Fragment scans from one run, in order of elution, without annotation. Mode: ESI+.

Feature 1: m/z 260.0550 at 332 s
83.060 <27> 109.039 <100> 110.042 <4> 127.050 <50> 150.010 <5> 178.005 <89> 179.008 <9> 180.002 <22> 260.057 <88>

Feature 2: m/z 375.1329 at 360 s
111.015 <4> 137.033 <3> 139.011 <100> 140.013 <4> 153.026 <31> 155.042 <24> 167.042 <3> 169.058 <4> 227.028 <3> 257.074 <51>
258.077 <4> 271.091 <2> 375.137 <2>

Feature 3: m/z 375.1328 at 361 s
137.031 <4> 139.011 <100> 140.014 <4> 153.027 <35> 155.043 <26> 169.057 <2> 227.028 <5> 257.074 <54> 258.077 <5> 375.137 <2>

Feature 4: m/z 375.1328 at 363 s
111.016 <4> 130.065 <3> 137.031 <3> 139.011 <100> 140.013 <5> 153.026 <33> 155.042 <25> 169.058 <3> 227.027 <5> 257.074 <48>
258.076 <4> 375.137 <4>

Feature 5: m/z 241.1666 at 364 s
91.054 <11> 124.112 <5> 185.108 <9> 186.113 <7> 224.128 <5> 241.169 <100>

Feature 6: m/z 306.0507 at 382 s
92.049 <9> 111.985 <8> 120.044 <100> 121.048 <9> 141.011 <8> 187.015 <3> 206.082 <5> 231.022 <9> 249.032 <12> 260.048 <14>
263.081 <16> 291.076 <6> 306.053 <29>

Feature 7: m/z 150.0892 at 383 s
79.054 <3> 89.039 <4> 90.046 <4> 91.054 <3> 103.054 <3> 105.070 <11> 117.057 <100> 118.061 <9> 130.064 <2> 131.072 <4>
132.080 <68> 133.083 <6> 150.091 <17>

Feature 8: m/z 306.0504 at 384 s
92.050 <12> 111.985 <11> 120.044 <100> 121.047 <6> 141.011 <13> 202.085 <5> 206.083 <7> 231.024 <6> 249.031 <10> 260.049 <17>
263.082 <31> 291.076 <8> 306.054 <20>

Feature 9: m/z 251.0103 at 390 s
154.064 <2> 180.067 <2> 181.076 <9> 215.036 <2> 216.044 <81> 217.048 <10> 218.041 <15> 251.013 <100>

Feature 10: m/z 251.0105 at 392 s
181.075 <9> 215.036 <2> 216.044 <81> 217.047 <10> 218.041 <16> 251.012 <100>

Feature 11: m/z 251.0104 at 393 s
154.065 <2> 180.067 <2> 181.075 <9> 215.036 <3> 216.044 <85> 217.047 <10> 218.041 <16> 251.013 <100>

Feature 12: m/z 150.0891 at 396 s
89.039 <3> 90.046 <5> 91.053 <2> 105.070 <10> 115.054 <3> 117.057 <100> 118.060 <9> 130.065 <3> 131.072 <3> 132.080 <67>
133.084 <6> 150.091 <19>

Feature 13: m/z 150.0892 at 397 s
89.038 <3> 90.046 <6> 91.054 <3> 105.069 <11> 115.054 <2> 117.057 <100> 118.060 <8> 130.065 <3> 131.072 <4> 132.080 <70>
133.083 <7> 150.091 <21>

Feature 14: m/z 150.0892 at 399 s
89.039 <4> 90.046 <5> 91.054 <3> 105.070 <10> 117.057 <100> 118.060 <8> 130.065 <3> 131.072 <4> 132.080 <73> 133.083 <7>
150.091 <20>

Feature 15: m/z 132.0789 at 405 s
89.038 <8> 90.047 <11> 103.055 <3> 105.070 <10> 117.057 <100> 118.060 <7> 130.064 <11> 132.080 <77>

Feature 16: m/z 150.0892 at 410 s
89.039 <4> 90.046 <4> 105.069 <12> 117.057 <100> 118.060 <9> 130.065 <3> 131.071 <4> 132.080 <72> 133.084 <7> 150.091 <21>

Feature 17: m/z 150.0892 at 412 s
90.046 <4> 91.054 <3> 103.053 <3> 105.069 <10> 117.057 <100> 118.060 <11> 131.073 <5> 132.080 <75> 133.083 <7> 150.091 <24>

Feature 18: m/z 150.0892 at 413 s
89.038 <3> 90.047 <5> 91.054 <4> 105.070 <9> 117.057 <100> 118.060 <6> 131.073 <4> 132.080 <66> 133.084 <7> 150.091 <21>

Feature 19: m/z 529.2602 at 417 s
70.065 <7> 130.064 <13> 227.117 <100> 228.120 <14> 229.154 <19> 255.112 <74> 256.116 <11> 283.107 <48> 284.110 <8> 380.160 <20>
381.162 <5> 511.253 <6>

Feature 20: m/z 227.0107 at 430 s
128.049 <9> 129.056 <5> 130.064 <36> 131.069 <2> 155.060 <39> 156.067 <92> 157.075 <74> 158.078 <7> 164.025 <100> 165.030 <10>
166.023 <21> 191.037 <60> 192.043 <49> 193.035 <11> 194.041 <9> 227.013 <61>

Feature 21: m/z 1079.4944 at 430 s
251.136 <5> 255.113 <4> 283.108 <3> 438.164 <3> 533.238 <14> 534.240 <4> 551.247 <100> 552.250 <29> 553.254 <5> 1079.504 <32>

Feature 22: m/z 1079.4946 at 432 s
251.136 <6> 283.108 <2> 438.164 <2> 533.238 <14> 534.240 <3> 551.249 <100> 552.251 <27> 553.254 <6> 1079.507 <35>

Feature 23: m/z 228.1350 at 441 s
118.065 <3> 130.065 <8> 144.044 <1> 144.080 <20> 145.086 <4> 155.060 <4> 156.067 <9> 157.075 <7> 164.026 <9> 166.023 <3>
172.075 <6> 173.083 <59> 174.087 <8> 184.075 <27> 185.079 <3> 186.090 <5> 191.037 <4> 192.044 <5> 193.035 <1> 198.091 <12>
199.097 <3> 212.106 <2> 228.137 <100>

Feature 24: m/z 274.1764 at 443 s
111.985 <14> 116.049 <5> 129.996 <8> 130.064 <2> 144.044 <96> 144.081 <13> 145.048 <10> 145.087 <3> 172.075 <7> 173.083 <100>
174.088 <21> 184.075 <15> 185.081 <3> 186.091 <21> 187.098 <11> 197.084 <3> 198.091 <12> 199.098 <4> 200.106 <4> 212.106 <3>
255.022 <2> 256.169 <68> 257.172 <13> 272.164 <43> 274.180 <92>

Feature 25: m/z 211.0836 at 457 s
70.065 <1> 86.097 <1> 98.060 <1> 115.054 <4> 140.049 <2> 142.065 <1> 166.065 <2> 167.060 <10> 168.066 <4> 169.075 <54>
170.079 <6> 185.071 <2> 192.068 <3> 193.075 <45> 194.079 <6> 211.086 <100>

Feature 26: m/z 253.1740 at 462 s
139.049 <6> 181.075 <9> 207.112 <31> 253.177 <100>

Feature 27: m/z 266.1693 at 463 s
120.043 <6> 130.065 <11> 134.095 <7> 144.080 <28> 145.085 <9> 148.038 <5> 152.106 <6> 173.083 <100> 174.086 <28> 264.137 <96>
266.172 <87>

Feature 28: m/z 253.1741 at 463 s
86.097 <3> 94.029 <3> 207.112 <15> 251.125 <5> 253.177 <100>

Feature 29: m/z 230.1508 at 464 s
130.065 <3> 144.080 <12> 145.087 <4> 172.076 <2> 173.083 <56> 174.086 <8> 186.091 <5> 187.097 <3> 230.153 <100>

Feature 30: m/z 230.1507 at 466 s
130.064 <2> 144.080 <11> 145.086 <3> 172.075 <2> 173.083 <55> 174.087 <8> 186.091 <4> 187.097 <2> 230.153 <100>

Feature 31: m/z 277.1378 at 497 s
143.060 <4> 159.056 <6> 171.055 <7> 172.062 <4> 177.020 <4> 178.029 <6> 179.014 <14> 180.020 <9> 205.015 <25> 206.024 <54>
207.031 <27> 208.021 <10> 209.028 <5> 213.982 <35> 215.980 <14> 240.991 <21> 242.001 <15> 242.991 <8> 243.999 <6> 277.140 <100>

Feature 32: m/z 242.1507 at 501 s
118.065 <1> 130.065 <3> 144.080 <10> 145.087 <2> 158.060 <3> 159.067 <28> 160.072 <4> 172.075 <9> 173.083 <36> 174.087 <6>
184.075 <18> 185.081 <4> 186.091 <6> 187.097 <2> 198.091 <14> 199.097 <4> 200.106 <2> 212.107 <3> 213.112 <1> 242.154 <100>

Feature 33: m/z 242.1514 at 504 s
130.065 <4> 144.080 <4> 158.059 <7> 159.068 <56> 160.072 <12> 168.080 <1> 172.075 <18> 173.082 <20> 174.087 <3> 184.075 <21>
185.081 <7> 186.090 <7> 187.095 <1> 198.091 <17> 199.097 <7> 200.105 <3> 212.106 <2> 242.154 <100>

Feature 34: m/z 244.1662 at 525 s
159.068 <47> 160.072 <6> 172.075 <13> 173.082 <4> 242.154 <4> 244.169 <100>

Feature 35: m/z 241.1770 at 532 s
91.055 <5> 98.976 <5> 119.049 <13> 127.111 <6> 130.064 <5> 144.080 <20> 145.088 <4> 158.059 <3> 159.067 <35> 160.074 <5>
172.075 <11> 173.083 <100> 174.090 <3> 184.076 <5> 186.091 <13> 187.098 <3> 195.174 <5> 198.091 <4> 223.168 <4> 241.178 <7>

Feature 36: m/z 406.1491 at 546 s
93.070 <8> 105.070 <100> 106.074 <11> 119.049 <17> 121.064 <21> 124.990 <10> 144.026 <7> 185.012 <11> 226.067 <11> 286.096 <36>
346.124 <28> 387.181 <7> 406.155 <11>

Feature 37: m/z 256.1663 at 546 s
144.081 <4> 159.067 <29> 160.072 <4> 172.075 <7> 173.083 <25> 184.075 <10> 186.091 <6> 198.091 <8> 199.096 <4> 200.106 <5>
210.220 <7> 256.169 <100>

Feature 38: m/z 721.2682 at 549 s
162.054 <35> 163.057 <3> 335.102 <100> 336.105 <19> 337.108 <3> 409.161 <3>

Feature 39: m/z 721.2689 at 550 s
162.055 <39> 163.058 <3> 335.102 <100> 336.105 <23> 337.109 <2> 409.162 <3>

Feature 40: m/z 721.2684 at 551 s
162.054 <40> 163.057 <3> 335.103 <100> 336.105 <20> 337.110 <3> 409.162 <4>

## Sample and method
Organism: Burkholderia
MS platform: impact
Medium: LB
Time: 48 h
Extract: ethyl acetate
Data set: Burkholderia trimethoprim LB
MassIVE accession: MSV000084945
